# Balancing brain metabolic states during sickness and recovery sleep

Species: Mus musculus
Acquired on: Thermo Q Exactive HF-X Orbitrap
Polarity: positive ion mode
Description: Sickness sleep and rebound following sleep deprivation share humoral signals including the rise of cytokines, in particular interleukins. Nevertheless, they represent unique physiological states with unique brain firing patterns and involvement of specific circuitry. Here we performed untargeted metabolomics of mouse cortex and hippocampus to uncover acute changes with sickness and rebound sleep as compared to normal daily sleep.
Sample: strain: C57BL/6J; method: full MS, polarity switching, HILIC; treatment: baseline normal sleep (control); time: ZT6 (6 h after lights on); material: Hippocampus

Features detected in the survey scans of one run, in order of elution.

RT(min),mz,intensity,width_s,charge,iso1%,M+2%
6.49,239.1054,3.3e5,62,-,-,-
6.49,350.1023,2.8e5,8,-,-,-
6.49,119.0159,2.7e5,17,-,-,-
6.50,151.0614,4.6e6,12,1,6,6
6.50,190.1070,4.2e6,48,1,10,-
6.50,155.0748,1.8e6,14,1,9,9
6.50,102.0548,7.5e5,16,-,-,-
6.50,156.0564,7.3e5,11,-,-,-
6.50,151.0576,5.8e5,11,-,-,-
6.50,156.0666,4.5e5,7,-,-,-
6.50,176.1278,3.0e5,16,-,-,-
6.52,109.0631,4.7e6,10,-,-,-
6.52,117.0908,4.3e6,26,-,-,-
6.52,163.0750,3.7e5,64,-,-,-
6.52,161.0957,3.4e5,161,-,-,-
6.54,155.0686,4.6e6,11,-,-,-
6.54,107.0652,8.6e5,14,-,-,-
6.54,222.1249,8.3e5,18,-,-,-
6.54,195.1223,4.8e5,90,-,-,-
6.54,361.1450,3.4e5,11,-,-,-
6.54,87.0262,2.8e5,12,-,-,-
6.56,157.0712,7.4e5,14,-,-,-
6.56,134.0348,5.7e5,14,-,-,-
6.56,150.0437,5.6e5,10,-,-,-
6.58,224.1124,4.3e6,6,-,-,-
6.58,175.0710,1.6e6,26,-,-,-
6.58,156.0553,6.2e5,14,-,-,-
6.58,156.0865,5.6e5,8,-,-,-
6.58,156.0766,4.4e5,11,-,-,-
6.58,367.1588,4.1e5,14,-,-,-
6.58,91.0396,3.4e5,14,-,-,-
6.60,158.0444,5.8e5,23,-,-,-
6.62,127.1227,2.7e5,12,-,-,-
6.64,190.1070,4.1e6,43,-,-,-
6.65,224.1124,5.9e6,9,1,7,-
6.69,261.1439,5.5e5,10,-,-,-
6.69,379.0542,3.6e5,8,-,-,-
6.71,246.1297,2.8e6,10,2,28,-
6.73,124.0867,5.9e6,6,-,-,-
6.73,117.0908,2.3e6,7,-,-,-
6.73,112.0503,2.1e6,3,-,-,-
6.73,491.2519,2.1e6,9,1,23,-
6.73,315.1575,8.9e5,32,1,11,-
6.73,203.1023,4.0e5,11,-,-,-
6.75,218.1130,2.8e5,15,-,-,-
6.77,140.1431,2.3e6,21,-,-,-
6.77,245.1602,1.1e6,11,1,11,-
6.79,206.1383,2.9e5,7,-,-,-
6.81,124.0867,5.6e6,7,-,-,-
6.81,244.1285,3.8e5,10,-,-,-
6.81,416.1837,3.1e5,11,-,-,-
6.82,227.0784,3.6e5,11,-,-,-
6.84,487.1768,2.1e6,8,1,19,-
6.84,455.1792,1.4e6,10,1,16,-
6.84,146.0598,8.9e5,10,1,9,-
6.84,144.0805,5.7e5,11,-,-,-
6.84,159.0913,5.3e5,10,-,-,-
6.86,126.0547,5.8e5,10,-,-,-
6.86,132.0805,3.3e5,12,-,-,-
6.86,348.0653,3.2e5,10,-,-,-
6.86,130.0649,3.0e5,17,-,-,-
6.86,113.0473,2.6e5,10,-,-,-
6.88,117.0907,2.1e6,37,-,-,-
6.88,212.0888,1.0e6,18,-,-,-
6.88,118.0649,6.8e5,12,-,-,-
6.88,245.0893,2.8e5,8,-,-,-
6.88,205.1178,2.8e5,9,-,-,-
6.90,186.0757,1.6e6,16,1,10,-
6.90,222.0966,1.2e6,17,-,-,-
6.90,715.0619,8.6e5,18,-,-,-
6.90,282.0825,8.6e5,9,-,-,-
6.90,168.0653,2.7e5,17,-,-,-
6.92,204.0863,4.4e6,16,-,-,-
6.92,709.0708,4.5e5,18,-,-,-
6.92,126.0217,3.1e5,9,-,-,-
6.92,183.1012,3.0e5,78,-,-,-
6.94,98.0711,5.8e6,6,-,-,-
6.94,101.0708,5.5e6,5,-,-,-
6.94,112.0867,3.6e6,7,-,-,-
6.94,114.0660,3.4e6,39,1,5,-
6.94,268.1033,3.1e6,8,-,-,-
6.94,84.0555,2.7e6,5,-,-,-
6.94,140.0816,2.6e6,6,-,-,-
6.94,97.0759,2.6e6,6,-,-,-
6.94,102.0660,2.4e6,5,-,-,-
6.94,123.0551,2.1e6,6,-,-,-
6.94,123.0663,2.0e6,5,-,-,-
6.94,83.0602,2.0e6,25,-,-,-
6.94,122.0711,1.4e6,5,-,-,-
6.94,110.0711,1.3e6,8,-,-,-
6.94,136.0867,1.2e6,9,-,-,-
6.94,113.0707,1.2e6,5,-,-,-
6.94,183.0431,1.0e6,10,-,-,-
6.94,195.0874,1.0e6,132,-,-,-
6.94,151.0971,9.9e5,7,-,-,-
6.94,152.0816,9.8e5,9,-,-,-
6.94,711.0678,9.5e5,18,-,-,-
6.94,137.0807,8.8e5,8,-,-,-
6.94,100.0503,8.8e5,9,-,-,-
6.94,138.0660,8.7e5,7,-,-,-
6.94,313.9823,8.3e5,17,1,19,-
6.94,156.0765,8.1e5,5,-,-,-
6.94,89.0708,7.3e5,6,-,-,-
6.94,95.0602,6.5e5,7,-,-,-
6.94,100.0391,5.0e5,6,-,-,-
6.94,209.1031,4.9e5,7,-,-,-
6.94,717.0589,4.6e5,17,-,-,-
6.94,111.0551,4.6e5,6,-,-,-
6.94,132.0764,4.3e5,25,-,-,-
6.94,143.0812,4.1e5,7,-,-,-
6.94,129.0655,3.9e5,10,-,-,-
6.94,127.0863,3.6e5,7,-,-,-
6.94,178.1080,3.5e5,7,-,-,-
6.94,176.1131,3.2e5,12,-,-,-
6.94,180.0867,3.2e5,7,-,-,-
6.94,150.0660,2.9e5,7,-,-,-
6.94,188.0918,2.8e5,14,-,-,-
6.96,125.0707,3.4e6,18,-,-,-
6.96,245.0762,3.0e6,8,-,-,-
6.96,713.0648,1.2e6,18,1,16,-
6.96,209.0553,1.0e6,8,-,-,-
6.96,125.0360,6.4e5,15,-,-,-
6.96,204.0528,5.2e5,19,-,-,-
6.96,155.0448,4.8e5,8,-,-,-
6.96,208.0448,3.1e5,9,-,-,-
6.96,228.0710,2.9e5,6,-,-,-
6.96,179.0448,2.8e5,8,-,-,-
6.96,198.0970,2.7e5,11,-,-,-
6.97,204.1227,2.4e6,7,-,-,-
6.97,210.0606,1.1e6,10,-,-,-
6.97,119.0853,3.2e5,60,-,-,-
6.97,205.0896,3.0e5,18,-,-,-
6.97,212.1122,2.8e5,21,-,-,-
7.01,148.0965,1.5e6,14,-,-,-
7.01,206.1022,3.0e5,9,-,-,-
7.03,84.0442,8.5e5,23,-,-,-
7.03,144.0653,8.3e5,20,-,-,-
7.03,73.0758,5.9e5,7,-,-,-
7.05,422.1753,5.7e5,8,-,-,-
7.05,341.0944,3.0e5,8,-,-,-
7.07,152.0564,2.7e6,10,1,6,-
7.07,162.0757,2.1e6,15,1,5,-
7.07,133.0605,5.9e5,10,-,-,-
7.07,254.0797,5.3e5,11,-,-,-
7.07,442.2049,4.2e5,8,-,-,-
7.07,174.1597,3.8e5,14,-,-,-
7.07,115.0499,3.1e5,10,-,-,-
7.09,203.1385,1.0e6,12,-,-,-
7.09,436.1912,6.7e5,8,1,24,-
7.09,176.1277,3.6e5,11,-,-,-
7.11,91.0540,1.2e6,150,-,-,-
7.11,212.0684,7.5e5,42,-,-,-
7.11,124.1105,4.1e5,11,-,-,-
7.11,356.2168,2.9e5,11,-,-,-
7.12,123.0964,1.3e6,10,-,-,-
7.12,118.0881,7.3e5,8,1,14,-
7.12,118.0754,7.1e5,8,-,-,-
7.12,196.0799,4.9e5,121,-,-,-
7.12,335.1866,2.9e5,11,-,-,-
7.14,166.0720,1.2e6,12,-,-,-
7.14,367.1422,6.6e5,10,1,15,-
7.14,329.1729,3.5e5,11,-,-,-
7.14,196.0632,2.8e5,12,-,-,-
7.16,122.0809,2.8e6,35,-,-,-
7.16,168.0685,4.7e5,181,-,-,-
7.16,341.1729,2.6e5,7,-,-,-
7.18,84.0806,1.4e6,9,-,-,-
7.18,212.0889,1.1e6,26,-,-,-
7.20,378.1315,4.6e5,9,-,-,-
7.22,160.0964,2.2e6,12,1,8,-
7.22,175.0573,5.7e5,8,-,-,-
7.22,126.0659,3.7e5,15,-,-,-
7.22,119.0852,3.0e5,27,-,-,-
7.24,124.0870,5.2e6,5,-,-,-
7.24,125.0706,2.8e6,30,-,-,-
7.24,282.1455,1.1e6,10,1,13,-
7.24,258.1076,3.5e5,14,-,-,-
7.26,117.0672,4.2e5,3,-,-,-
7.26,155.0100,4.1e5,9,-,-,-
7.27,75.0754,4.2e6,5,-,-,-
7.27,116.0598,1.3e6,6,-,-,-
7.29,240.1084,6.1e5,11,-,-,-
7.31,122.0737,1.5e6,7,-,-,-
7.31,212.0890,9.8e5,16,-,-,-
7.31,354.2010,3.2e5,14,-,-,-
7.31,194.0475,3.1e5,11,-,-,-
7.33,141.9988,7.9e5,11,-,-,-
7.33,222.1120,3.3e5,21,-,-,-
7.35,212.0983,1.9e6,7,-,-,-
7.35,231.1333,7.7e5,9,-,-,-
7.35,157.1220,4.6e5,162,-,-,-
7.35,116.4347,3.7e5,10,-,-,-
7.35,115.7076,3.5e5,10,-,-,-
7.37,237.1470,1.0e6,8,-,-,-
7.37,74.0720,2.7e5,9,-,-,-
7.39,170.0920,3.9e6,5,-,-,-
7.39,146.0808,3.1e6,5,-,-,-
7.39,198.0885,2.1e6,15,-,-,-
7.39,327.1573,2.0e6,11,1,14,-
7.39,121.0872,1.6e6,11,-,-,-
7.39,117.0673,1.2e6,11,-,-,-
7.39,333.1711,1.1e6,11,-,-,-
7.39,157.0968,5.6e5,11,-,-,-
7.39,163.1106,4.0e5,8,-,-,-
7.41,116.0805,2.6e6,7,1,6,63
7.41,116.0728,2.3e6,8,-,-,-
7.41,134.1172,1.4e6,30,-,-,-
7.41,116.0737,1.3e6,9,-,-,-
7.41,366.1318,2.6e5,17,-,-,-
7.43,116.0609,1.3e6,6,1,16,-
7.44,231.1697,3.5e6,10,1,11,-
7.44,122.0957,7.9e5,7,-,-,-
7.46,190.1433,1.2e6,11,1,10,-
7.46,192.0650,1.1e6,10,1,8,-
7.46,213.0152,5.8e5,8,-,-,-
7.46,171.0953,3.9e5,9,-,-,-
7.48,146.0809,5.9e6,8,1,6,-
7.48,229.1541,2.7e5,12,-,-,-
7.50,147.0761,3.5e5,17,-,-,-
7.52,234.0764,2.9e6,82,1,7,4
7.54,217.1065,2.6e6,127,-,-,-
7.54,212.0886,8.9e5,16,-,-,-
7.54,228.0861,3.4e5,14,-,-,-
7.56,199.0361,1.8e6,8,-,-,-
7.56,172.1158,7.6e5,63,-,-,-
7.56,786.1617,5.3e5,9,1,23,-
7.56,391.9593,4.2e5,14,-,-,-
7.56,313.9822,3.1e5,16,-,-,-
7.56,302.0990,2.7e5,8,-,-,-
7.58,184.0874,1.4e6,3,-,-,-
7.58,203.0521,1.3e6,9,-,-,-
7.58,162.1280,9.5e5,7,-,-,-
7.58,423.1815,9.2e5,18,-,-,-
7.58,162.0753,5.7e5,12,-,-,-
7.59,189.1229,4.0e6,9,1,8,3
7.59,247.1646,3.5e6,11,1,10,-
7.59,143.0812,1.2e6,10,-,-,-
7.59,158.0922,3.2e5,10,-,-,-
7.59,342.2013,2.7e5,50,-,-,-
7.61,306.0799,5.1e5,10,-,-,-
7.61,247.1282,4.4e5,9,-,-,-
7.61,225.1308,4.3e5,54,-,-,-
7.61,190.0818,3.9e5,11,-,-,-
7.61,212.1042,2.8e5,17,-,-,-
7.63,161.0919,4.1e6,3,-,-,-
7.63,162.1073,3.1e6,8,-,-,-
7.63,162.0944,2.4e6,5,-,-,-
7.63,162.1065,1.1e6,7,-,-,-
7.63,315.1574,8.3e5,44,-,-,-
7.63,180.0863,6.2e5,10,-,-,-
7.63,84.0806,3.6e5,10,-,-,-
7.63,219.0972,3.4e5,12,-,-,-
7.63,93.0606,3.1e5,5,-,-,-
7.65,162.1283,3.4e6,6,-,-,-
7.65,198.0967,6.7e5,11,-,-,-
7.65,162.1185,5.4e5,17,-,-,-
7.65,85.0282,4.3e5,15,-,-,-
7.65,127.0386,2.8e5,11,-,-,-
7.67,138.0821,5.6e6,4,-,-,-
7.67,135.1012,4.6e6,29,-,-,-
7.67,103.0387,1.2e6,8,-,-,-
7.67,212.0896,9.6e5,7,-,-,-
7.67,129.0655,7.0e5,4,-,-,-
7.67,182.1003,4.2e5,11,-,-,-
7.67,325.0340,4.2e5,9,-,-,-
7.69,163.1092,1.9e6,11,-,-,-
7.69,275.1340,7.9e5,13,-,-,-
7.69,121.0645,7.2e5,9,-,-,-
7.69,173.0205,5.5e5,10,-,-,-
7.69,133.0604,4.0e5,11,-,-,-
7.69,307.0949,2.6e5,10,-,-,-
7.69,166.1071,2.6e5,70,-,-,-
7.71,269.0388,1.4e6,10,-,-,-
7.71,428.1303,1.3e6,9,1,22,-
7.71,121.0555,1.2e6,10,-,-,-
7.71,430.1366,8.3e5,7,-,-,-
7.71,144.0959,7.6e5,11,-,-,-
7.71,182.0753,6.0e5,7,-,-,-
7.71,97.0556,5.6e5,12,-,-,-
7.71,161.5136,5.5e5,7,-,-,-
7.71,162.7138,5.0e5,7,-,-,-
7.71,137.0594,3.6e5,10,-,-,-
7.71,395.1745,3.5e5,11,-,-,-
7.71,430.0873,3.5e5,12,-,-,-
7.71,218.1099,3.2e5,37,-,-,-
7.71,285.0127,3.0e5,8,-,-,-
7.71,350.1199,2.8e5,13,-,-,-
7.73,162.1162,4.1e6,11,-,-,-
7.73,162.1081,3.8e6,10,-,-,-
7.73,162.1089,3.5e6,6,-,-,-
7.73,147.0437,3.2e6,10,1,10,-
7.73,91.0540,3.0e6,12,1,9,22
7.73,125.0504,2.4e6,8,-,-,-
7.73,127.0757,2.0e6,11,-,-,-
7.73,98.9839,1.9e6,10,-,-,-
7.73,173.0805,1.0e6,333,-,-,-
7.73,101.0690,9.9e5,10,-,-,-
7.73,213.0943,9.7e5,64,-,-,-
7.73,438.1573,9.3e5,9,-,-,-
7.73,204.1226,8.4e5,6,-,-,-
7.73,447.1151,6.3e5,117,-,-,-
7.73,219.1335,4.8e5,9,-,-,-
7.73,140.0104,4.1e5,12,-,-,-
7.73,153.1270,3.2e5,14,-,-,-
7.73,388.1264,3.2e5,29,-,-,-
7.74,130.0673,4.9e6,10,-,-,-
7.74,191.1046,4.0e6,9,-,-,-
7.74,119.0488,3.6e6,10,1,10,-
7.74,156.0739,2.1e6,8,-,-,-
7.74,102.0911,2.0e6,15,-,-,-
7.74,162.1174,1.9e6,10,-,-,-
7.74,95.0489,1.4e6,10,-,-,-
7.74,149.0504,1.0e6,11,-,-,-
7.74,118.0648,8.8e5,12,-,-,-
7.74,393.1675,7.5e5,14,-,-,-
7.74,373.1810,6.8e5,7,-,-,-
7.74,403.1949,6.3e5,11,-,-,-
7.74,213.0916,5.2e5,52,-,-,-
7.74,248.0603,4.8e5,9,-,-,-
7.74,172.0964,4.3e5,198,-,-,-
7.74,115.0863,4.1e5,10,-,-,-
7.74,363.1536,3.9e5,8,-,-,-
7.74,183.0778,3.7e5,9,-,-,-
7.74,365.1607,3.5e5,6,-,-,-
7.74,375.1874,3.1e5,7,-,-,-
7.74,121.0857,2.9e5,38,-,-,-
7.74,383.2083,2.9e5,7,-,-,-
7.74,365.2059,2.7e5,30,-,-,-
7.76,144.0652,4.4e6,9,1,7,-
7.76,98.0775,1.2e6,11,-,-,-
7.76,124.0853,3.2e5,10,-,-,-
7.76,120.0716,3.1e5,10,-,-,-
7.78,276.1433,2.4e6,9,1,16,-
7.78,202.1796,1.7e6,21,1,20,-
7.78,212.1186,9.8e5,8,1,22,-
7.78,134.1172,8.3e5,15,-,-,-
7.78,192.1290,3.8e5,11,-,-,-
7.78,109.0646,2.7e5,24,-,-,-
7.78,369.2121,2.6e5,14,-,-,-
7.80,166.0529,2.8e6,6,-,-,-
7.80,224.1275,2.5e6,88,-,-,-
7.80,156.0740,1.8e6,6,-,-,-
7.80,212.0890,1.4e6,12,-,-,-
7.80,344.0900,5.1e5,10,-,-,-
7.80,279.1178,4.7e5,19,-,-,-
7.80,87.0439,3.5e5,19,-,-,-
7.80,73.0758,3.0e5,15,-,-,-
7.82,192.0498,2.5e6,26,-,-,-
7.82,172.1692,1.6e6,24,1,11,-
7.84,172.0666,4.5e6,9,-,-,-
7.84,250.0502,7.5e5,81,-,-,-
7.88,145.0993,2.0e6,6,-,-,-
7.89,262.1278,7.1e5,10,-,-,-
7.89,144.1016,5.1e5,11,-,-,-
7.89,104.0789,2.7e5,29,-,-,-
7.93,176.9709,2.0e6,12,-,-,-
7.93,90.0912,1.4e6,7,-,-,-
7.93,217.1541,8.6e5,9,1,12,-
7.93,254.9478,2.7e5,29,-,-,-
7.95,391.9593,2.8e5,25,-,-,-
7.97,205.0679,3.0e6,9,1,7,-
7.97,183.0860,1.8e6,7,-,-,-
7.97,246.1442,8.9e5,8,-,-,-
7.97,200.1123,4.1e5,11,-,-,-
7.97,378.1496,3.6e5,9,-,-,-
7.99,282.1189,5.3e6,11,1,12,-
7.99,124.0867,5.2e6,32,-,-,-
7.99,204.1227,3.1e6,5,-,-,-
7.99,125.0708,3.0e6,33,-,-,-
7.99,98.0711,1.6e6,5,-,-,-
7.99,90.0912,1.5e6,7,-,-,-
7.99,83.0602,1.2e6,86,-,-,-
7.99,101.0708,1.2e6,5,-,-,-
7.99,112.0867,1.1e6,5,-,-,-
7.99,284.2940,1.1e6,5,-,-,-
7.99,194.1171,9.8e5,64,-,-,-
7.99,212.1182,8.0e5,15,-,-,-
7.99,150.0772,6.5e5,10,-,-,-
7.99,97.0759,5.8e5,3,-,-,-
7.99,102.0660,4.8e5,5,-,-,-
7.99,70.0650,4.8e5,8,-,-,-
7.99,129.0543,4.5e5,10,-,-,-
7.99,110.0711,4.3e5,8,-,-,-
7.99,137.0456,4.0e5,6,-,-,-
7.99,156.0765,3.3e5,5,-,-,-
8.01,248.1122,1.1e6,11,-,-,-
8.03,114.0660,2.9e6,52,-,-,-
8.03,220.1901,7.6e5,15,-,-,-
8.03,195.1224,3.8e5,32,-,-,-
8.03,203.0544,3.3e5,8,-,-,-
8.03,277.0885,3.2e5,8,-,-,-
8.03,220.1816,2.6e5,35,-,-,-
8.05,272.1331,3.6e5,10,-,-,-
8.05,180.0862,3.5e5,21,-,-,-
8.05,219.0972,3.1e5,16,-,-,-
8.05,358.1697,2.6e5,10,-,-,-
8.06,130.1588,2.4e6,33,1,11,-
8.06,350.1004,8.9e5,10,1,14,-
8.06,250.0915,2.8e5,12,-,-,-
8.08,413.1753,3.1e6,9,1,16,-
